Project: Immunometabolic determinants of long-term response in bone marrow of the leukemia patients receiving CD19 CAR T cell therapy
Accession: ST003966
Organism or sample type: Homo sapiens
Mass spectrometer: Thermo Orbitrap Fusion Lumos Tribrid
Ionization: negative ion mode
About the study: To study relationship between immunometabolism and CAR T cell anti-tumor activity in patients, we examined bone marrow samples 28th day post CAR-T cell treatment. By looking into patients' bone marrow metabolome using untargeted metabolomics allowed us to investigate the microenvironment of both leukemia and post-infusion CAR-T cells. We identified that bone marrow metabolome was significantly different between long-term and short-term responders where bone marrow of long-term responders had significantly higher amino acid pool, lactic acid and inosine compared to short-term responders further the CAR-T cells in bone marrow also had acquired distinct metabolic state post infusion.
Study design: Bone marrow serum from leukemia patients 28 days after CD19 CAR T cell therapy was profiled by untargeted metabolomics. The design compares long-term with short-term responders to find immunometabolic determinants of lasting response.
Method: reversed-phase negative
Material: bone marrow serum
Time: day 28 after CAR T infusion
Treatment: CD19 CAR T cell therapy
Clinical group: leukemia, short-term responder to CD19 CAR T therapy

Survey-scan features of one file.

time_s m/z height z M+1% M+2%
64 343.8919 3.8e5 - - -
64 232.0472 3.6e5 - - -
64 274.9887 3.5e5 - - -
64 583.8633 3.3e5 - - -
64 523.9074 3.0e5 - - -
64 276.9603 2.9e5 - - -
64 686.8873 2.6e5 - - -
64 688.8851 2.6e5 - - -
64 403.0369 2.4e5 - - -
64 334.9446 2.3e5 - - -
64 193.0358 2.3e5 - - -
64 307.9154 2.2e5 - - -
64 213.0177 2.0e5 - - -
64 290.0060 2.0e5 - - -
64 744.8466 1.9e5 - - -
64 453.0557 1.8e5 - - -
64 314.9343 1.7e5 - - -
64 267.9445 1.7e5 - - -
65 467.9459 8.4e5 - - -
65 221.8638 7.5e5 - - -
65 407.9903 6.7e5 - - -
65 219.8667 6.7e5 - - -
65 409.9874 6.5e5 - - -
65 350.0314 5.6e5 - - -
65 525.9044 5.5e5 - - -
65 217.0476 5.4e5 - - -
65 469.9430 4.6e5 - - -
65 352.0284 4.1e5 - - -
65 139.9848 3.4e5 - - -
65 527.9016 3.3e5 - - -
65 530.0951 2.7e5 - - -
65 223.8609 2.7e5 - - -
65 175.0727 2.6e5 - - -
65 641.8225 2.4e5 - - -
65 411.9845 2.4e5 - - -
65 312.9375 2.3e5 - - -
65 178.8584 2.2e5 - - -
65 585.8608 2.2e5 - - -
65 643.8193 2.0e5 - - -
65 219.0454 2.0e5 - - -
65 223.0462 1.9e5 - - -
65 699.7806 1.9e5 - - -
65 581.8661 1.7e5 - - -
65 195.0519 8.4e5 - - -
65 165.0408 3.7e5 - - -
66 181.8390 1.1e6 - - -
66 203.7993 1.0e6 - - -
66 161.8761 2.5e5 - - -
66 258.9827 2.4e5 - - -
66 141.8684 2.4e5 - - -
66 143.8655 1.7e5 - - -
66 368.0599 4.6e5 - - -
66 159.8791 4.0e5 - - -
66 390.0421 2.5e5 - - -
66 130.0625 2.4e5 - - -
66 175.8499 2.2e5 - - -
66 157.0371 2.0e5 - - -
66 138.8756 1.8e5 - - -
66 188.0214 1.8e5 - - -
67 377.0865 1.2e6 1 13 32
67 243.7557 1.1e6 - - -
67 239.7611 9.1e5 - - -
67 192.9894 7.5e5 - - -
67 245.7528 3.0e5 - - -
67 194.9868 2.2e5 - - -
68 211.8313 2.7e5 - - -
68 425.0820 9.2e5 1 14 -
68 179.0566 8.6e5 - - -
68 163.8473 7.3e5 - - -
68 354.0460 6.0e5 1 11 33
68 203.8445 3.7e5 - - -
68 447.0640 3.7e5 - - -
68 412.0050 2.8e5 - - -
68 165.8443 2.6e5 - - -
68 469.0457 2.0e5 - - -
68 160.0620 1.8e5 - - -
69 161.8503 6.8e5 - - -
69 121.0447 2.6e5 - - -
69 539.1401 9.2e5 1 22 33
69 308.0997 1.7e5 - - -
70 188.1047 4.6e5 - - -
70 145.0986 2.0e5 - - -
70 347.0760 2.0e5 - - -
70 597.0992 1.9e5 1 32 84
71 209.8089 8.0e5 - - -
71 207.8119 5.6e5 - - -
71 191.0569 5.4e5 - - -
71 132.9006 5.2e5 - - -
71 211.8059 3.9e5 - - -
71 162.9784 3.7e5 - - -
71 105.0196 3.1e5 - - -
71 207.0046 2.7e5 - - -
71 209.0671 2.4e5 - - -
71 287.9270 2.2e5 - - -
71 260.9658 1.7e5 - - -
71 135.8951 1.1e6 1 8 -
71 149.0460 8.6e5 - - -
71 379.0838 3.5e5 - - -
71 196.8434 2.2e5 - - -
72 278.9732 2.4e5 - - -
73 173.0936 4.7e5 - - -
73 256.9914 4.6e5 - - -
73 154.8692 4.2e5 - - -
73 173.8432 2.7e5 - - -
73 175.8402 2.5e5 - - -
73 156.8662 2.4e5 - - -
73 121.0447 2.3e5 - - -
73 144.8700 2.2e5 - - -
73 176.8372 8.0e5 1 10 17
73 227.1042 5.2e5 - - -
73 154.8988 2.4e5 - - -
73 316.7081 2.3e5 1 17 63
74 701.1935 2.8e5 - - -
74 482.1033 4.6e5 - - -
74 504.0851 2.3e5 - - -
74 146.8671 1.9e5 - - -
75 632.2061 4.8e5 1 25 -
75 152.8804 3.9e5 - - -
75 290.0887 3.7e5 - - -
75 154.8770 2.4e5 - - -
75 166.8550 2.1e5 - - -
75 171.8476 2.0e5 - - -
75 167.8541 2.0e5 - - -
75 166.8361 2.0e5 - - -
76 178.8792 9.3e5 - - -
76 287.0525 7.4e5 1 10 -
76 164.8396 3.8e5 - - -
76 154.9286 2.8e5 - - -
76 345.0114 2.5e5 - - -
76 401.9542 2.4e5 - - -
76 432.9520 2.1e5 - - -
76 174.8874 4.5e5 - - -
76 413.6508 2.9e5 - - -
76 176.8843 2.4e5 - - -
76 351.0156 1.8e5 - - -
76 111.0202 1.8e5 - - -
77 180.8762 7.4e5 - - -
77 176.9939 5.1e5 - - -
77 374.9928 4.0e5 1 19 -
77 150.8842 3.3e5 - - -
77 411.6537 2.4e5 - - -
77 441.6821 1.8e5 - - -
77 352.0150 1.8e5 - - -
77 178.9909 1.8e5 - - -
77 415.6478 1.8e5 - - -
77 506.9053 2.9e5 - - -
77 162.9088 2.2e5 - - -
77 386.0337 1.9e5 - - -
77 182.8731 1.7e5 - - -
78 188.9079 9.2e5 - - -
78 448.9468 6.2e5 1 19 37
78 426.9648 4.2e5 1 18 39
78 190.9050 3.7e5 - - -
78 160.9129 2.6e5 - - -
78 508.9021 1.9e5 - - -
79 390.9878 1.2e6 1 17 7
79 367.0104 7.9e5 - - -
79 368.0098 7.6e5 - - -
79 225.8976 5.5e5 - - -
79 270.9134 2.1e5 - - -
79 227.8946 1.9e5 - - -
79 190.9732 3.8e5 - - -
79 212.9549 3.7e5 - - -
79 254.9818 3.2e5 - - -
80 215.8686 1.2e6 - - -
80 217.8657 7.8e5 - - -
80 243.9001 2.3e5 - - -
80 153.8687 1.2e6 - - -
80 257.8193 1.2e6 - - -
80 155.8658 7.7e5 - - -
80 259.8163 3.7e5 - - -
80 303.9213 3.6e5 - - -
81 288.9576 1.0e6 - - -
81 127.8704 1.0e6 - - -
81 258.0026 7.2e5 1 11 76
81 117.9288 6.8e5 1 9 -
81 115.0037 5.8e5 - - -
81 135.8948 5.6e5 - - -
81 325.9902 2.7e5 1 21 68
81 161.8572 2.5e5 - - -
81 282.9680 2.2e5 - - -
81 222.0259 2.2e5 - - -
81 156.8956 2.1e5 - - -
81 253.9914 2.0e5 - - -
81 204.9969 1.9e5 - - -
81 137.8919 1.8e5 - - -
81 251.9945 1.8e5 - - -
81 102.9569 1.8e5 - - -
81 124.8913 1.7e5 - - -
81 129.8674 1.7e5 - - -
82 250.9839 1.1e6 - - -
82 191.0198 8.8e5 - - -
82 207.0444 5.2e5 - - -
82 122.8942 4.6e5 - - -
82 347.1552 4.4e5 - - -
82 240.0365 2.5e5 - - -
82 114.9342 2.5e5 - - -
82 336.0191 2.3e5 - - -
82 260.0233 2.3e5 - - -
82 242.0327 2.1e5 - - -
82 266.0360 1.9e5 - - -
82 267.0351 1.7e5 - - -
82 348.1681 7.8e5 1 12 -
82 124.1219 6.4e5 - - -
82 163.0612 5.4e5 - - -
82 115.9208 4.4e5 1 10 -
82 141.9126 3.8e5 - - -
82 338.1395 3.4e5 - - -
82 394.1737 3.4e5 - - -
82 252.0609 3.1e5 - - -
82 473.2975 3.0e5 - - -
82 123.9465 3.0e5 - - -
82 427.2921 3.0e5 - - -
82 250.0653 3.0e5 - - -
82 161.0457 2.9e5 - - -
82 232.0546 2.9e5 - - -
82 357.1840 2.8e5 - - -
82 100.9337 2.8e5 - - -
82 170.8709 2.8e5 - - -
82 126.8811 2.6e5 - - -
82 270.0521 2.5e5 - - -
82 215.0265 2.4e5 - - -
82 276.0647 2.2e5 - - -
82 164.9274 2.2e5 - - -
82 249.9946 2.2e5 - - -
82 277.0639 2.2e5 - - -
82 123.9020 2.1e5 - - -
82 259.0156 1.9e5 - - -
82 273.2091 1.9e5 - - -
82 172.8679 1.8e5 - - -
82 128.8781 1.7e5 - - -
83 340.1180 2.7e5 - - -
83 465.2472 1.8e5 - - -
83 267.1098 2.2e5 - - -
83 242.9336 2.2e5 - - -
83 320.0708 1.7e5 - - -
83 261.9781 1.7e5 - - -
84 144.9675 7.8e5 - - -
84 270.0099 6.0e5 - - -
84 276.9132 6.0e5 - - -
84 278.9102 5.2e5 - - -
84 259.9811 4.3e5 - - -
84 240.9367 3.3e5 - - -
84 673.2316 3.2e5 1 22 -
84 154.9963 3.2e5 - - -
84 280.9072 1.8e5 - - -
84 111.0201 1.0e6 1 4 -
84 183.8484 4.4e5 - - -
84 185.8454 2.9e5 - - -
84 157.9010 2.8e5 - - -
84 146.9645 2.6e5 - - -
84 148.8796 1.9e5 - - -
85 217.0830 4.1e5 - - -
85 230.8431 4.0e5 - - -
85 176.8750 2.7e5 - - -
85 239.0651 2.2e5 - - -
85 212.9685 2.1e5 - - -
85 201.8021 1.1e6 - - -
85 228.8461 5.8e5 - - -
85 181.8380 3.3e5 - - -
85 132.9179 2.7e5 - - -
85 187.1089 2.7e5 - - -
85 247.8504 2.4e5 - - -
85 166.0180 2.4e5 - - -
85 249.8474 2.2e5 - - -
85 351.0570 1.8e5 - - -
85 278.8287 1.7e5 - - -
86 153.0307 6.9e5 - - -
86 193.8158 5.5e5 - - -
86 301.0211 4.9e5 - - -
86 259.8162 4.4e5 - - -
86 221.8425 3.3e5 - - -
86 311.0500 2.5e5 - - -
86 209.8338 1.3e6 - - -
86 217.8656 1.0e6 - - -
86 225.8974 9.2e5 - - -
86 219.8455 5.2e5 - - -
86 161.8501 4.9e5 - - -
86 146.0824 4.7e5 - - -
86 163.8471 4.3e5 - - -
86 190.9048 4.3e5 - - -
86 135.9021 3.6e5 - - -
86 160.9128 2.7e5 - - -
86 203.8444 2.5e5 - - -
86 196.8115 2.0e5 - - -
86 219.8626 1.8e5 - - -
86 162.8936 1.8e5 - - -
86 265.8510 1.8e5 - - -
87 188.9077 1.2e6 - - -
87 222.8113 5.5e5 - - -
87 172.9372 4.5e5 - - -
87 145.9309 4.1e5 - - -
87 207.9312 3.5e5 - - -
87 174.9562 3.5e5 - - -
87 227.8945 3.2e5 - - -
87 114.9517 2.7e5 - - -
87 196.9412 2.6e5 - - -
87 197.9402 2.6e5 - - -
87 199.9362 1.8e5 - - -
87 200.9332 1.8e5 - - -
87 190.9286 1.7e5 - - -
88 170.9415 4.6e5 - - -
88 327.0585 2.1e5 - - -
88 116.0354 7.6e5 - - -
88 245.0780 5.6e5 - - -
88 281.0545 3.6e5 - - -
88 291.0836 2.7e5 - - -
88 246.9616 2.6e5 - - -
88 291.8861 2.6e5 - - -
88 300.9019 2.6e5 - - -
88 256.9905 2.3e5 - - -
88 278.8740 2.0e5 - - -
89 320.9594 1.2e6 - - -
89 432.9535 1.2e6 - - -
89 235.0085 9.4e5 - - -
89 423.9378 7.6e5 - - -
89 414.9902 7.3e5 - - -
89 166.0140 6.1e5 - - -
89 306.9386 6.0e5 - - -
89 416.9858 5.0e5 - - -
89 327.8629 4.0e5 - - -
89 329.8599 4.0e5 - - -
89 292.8939 3.0e5 - - -
89 436.9736 2.4e5 - - -
89 296.9792 1.7e5 - - -
89 675.2232 1.0e6 1 31 -
89 737.0521 9.2e5 - - -
89 318.9801 8.5e5 - - -
89 424.9456 8.5e5 - - -
89 264.9884 7.2e5 - - -
89 373.0052 7.2e5 - - -
89 119.0350 7.1e5 - - -
89 373.0262 7.0e5 - - -
89 456.9567 5.1e5 - - -
89 286.9705 4.9e5 - - -
89 379.0132 4.9e5 - - -
89 248.9357 4.2e5 - - -
89 426.9441 3.8e5 - - -
89 434.9740 3.6e5 - - -
89 165.0059 3.6e5 - - -
89 419.0021 3.0e5 - - -
89 264.9518 2.7e5 - - -
89 187.0725 2.4e5 - - -
89 254.9817 2.2e5 - - -
89 425.0193 1.8e5 - - -
89 178.2980 1.8e5 - - -
89 537.0338 1.8e5 - - -
90 313.0427 9.8e5 - - -
90 101.0244 7.1e5 - - -
90 174.0407 6.6e5 - - -
90 503.0150 5.9e5 1 24 -
90 421.9784 5.8e5 - - -
90 345.9409 5.8e5 - - -
90 372.0239 5.1e5 - - -
90 392.9981 4.7e5 - - -
90 432.9896 2.4e5 - - -
90 341.0051 2.4e5 - - -
90 347.9382 2.0e5 - - -
90 197.0681 5.9e5 - - -
90 187.0420 5.3e5 - - -
90 311.0095 5.3e5 - - -
90 257.9155 4.9e5 - - -
90 155.9521 4.1e5 - - -
90 257.0280 3.6e5 - - -
90 524.9969 3.4e5 - - -
90 234.9146 3.3e5 - - -
90 269.8791 3.2e5 - - -
90 287.9574 3.0e5 - - -
90 323.0611 3.0e5 - - -
90 368.9941 2.4e5 - - -
90 464.9641 2.2e5 - - -
90 271.8760 2.0e5 - - -
90 367.9228 1.8e5 - - -
90 228.9161 1.8e5 - - -
91 203.0142 6.2e5 - - -
91 221.9389 6.2e5 - - -
91 266.9990 5.1e5 - - -
91 263.0085 4.6e5 - - -
91 245.0643 4.6e5 - - -
91 240.9836 4.5e5 - - -
91 187.9778 4.4e5 - - -
91 343.9814 4.2e5 - - -
91 312.0087 4.1e5 - - -
91 229.9723 4.1e5 - - -
91 266.9830 4.1e5 - - -
91 232.9755 3.9e5 - - -
91 332.9914 3.6e5 - - -
91 267.9821 3.2e5 - - -
91 333.9908 3.2e5 - - -
91 123.9465 3.0e5 - - -
91 307.0351 2.7e5 - - -
91 259.9121 2.6e5 - - -
91 455.9484 2.6e5 - - -
91 188.9494 2.3e5 - - -
91 234.9759 2.2e5 - - -
91 275.9937 2.2e5 - - -
91 386.8438 2.1e5 - - -
91 348.1020 2.0e5 - - -
91 232.9140 2.0e5 - - -
91 227.9733 2.0e5 - - -
